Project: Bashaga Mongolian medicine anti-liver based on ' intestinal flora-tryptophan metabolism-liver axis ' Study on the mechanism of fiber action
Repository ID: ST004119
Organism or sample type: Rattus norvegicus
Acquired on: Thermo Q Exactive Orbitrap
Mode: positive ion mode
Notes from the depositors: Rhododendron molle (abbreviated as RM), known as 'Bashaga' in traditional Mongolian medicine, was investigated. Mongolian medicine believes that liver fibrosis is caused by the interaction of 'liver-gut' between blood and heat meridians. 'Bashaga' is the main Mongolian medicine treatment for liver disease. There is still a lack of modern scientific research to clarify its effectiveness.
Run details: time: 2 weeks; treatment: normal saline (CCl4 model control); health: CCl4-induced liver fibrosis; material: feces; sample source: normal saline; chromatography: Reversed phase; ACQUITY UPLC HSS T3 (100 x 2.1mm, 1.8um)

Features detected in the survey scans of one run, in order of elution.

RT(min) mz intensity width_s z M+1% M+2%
11.66 620.490 1.4e5 13 - - -
11.70 469.329 1.4e6 11 1 27 -
11.70 587.467 5.0e5 38 1 44 -
11.70 679.512 3.6e5 15 - - -
11.70 295.976 2.0e5 39 - - -
11.70 143.959 1.9e5 13 - - -
11.70 461.289 1.9e5 9 - - -
11.73 130.154 1.2e6 19 - - -
11.73 413.342 1.1e6 9 - - -
11.73 454.342 1.1e6 9 1 37 -
11.73 414.347 6.7e5 9 - - -
11.73 428.361 6.2e5 9 - - -
11.73 429.336 4.1e5 13 - - -
11.73 577.320 2.3e5 26 - - -
11.73 622.504 2.3e5 13 - - -
11.73 389.248 2.2e5 28 - - -
11.73 311.258 1.9e5 17 - - -
11.77 399.326 1.2e6 9 - - -
11.77 649.501 5.0e5 6 - - -
11.77 797.329 4.3e5 13 - - -
11.77 545.323 3.7e5 19 - - -
11.77 189.164 3.2e5 19 - - -
11.77 558.385 3.0e5 68 - - -
11.77 443.298 2.8e5 26 - - -
11.77 130.149 1.4e5 28 - - -
11.80 256.264 1.3e6 19 - - -
11.80 411.326 6.0e5 11 - - -
11.80 156.042 1.8e5 24 - - -
11.84 411.362 2.0e6 11 - - -
11.84 393.352 4.7e5 9 - - -
11.84 383.331 3.6e5 15 - - -
11.84 177.164 3.2e5 9 - - -
11.84 135.117 2.3e5 17 - - -
11.87 371.367 1.4e6 17 1 37 -
11.87 401.342 1.4e6 15 - - -
11.87 423.323 9.4e5 6 - - -
11.87 431.352 8.6e5 9 - - -
11.87 855.372 7.1e5 11 - - -
11.87 424.327 5.3e5 9 - - -
11.87 537.395 4.0e5 15 - - -
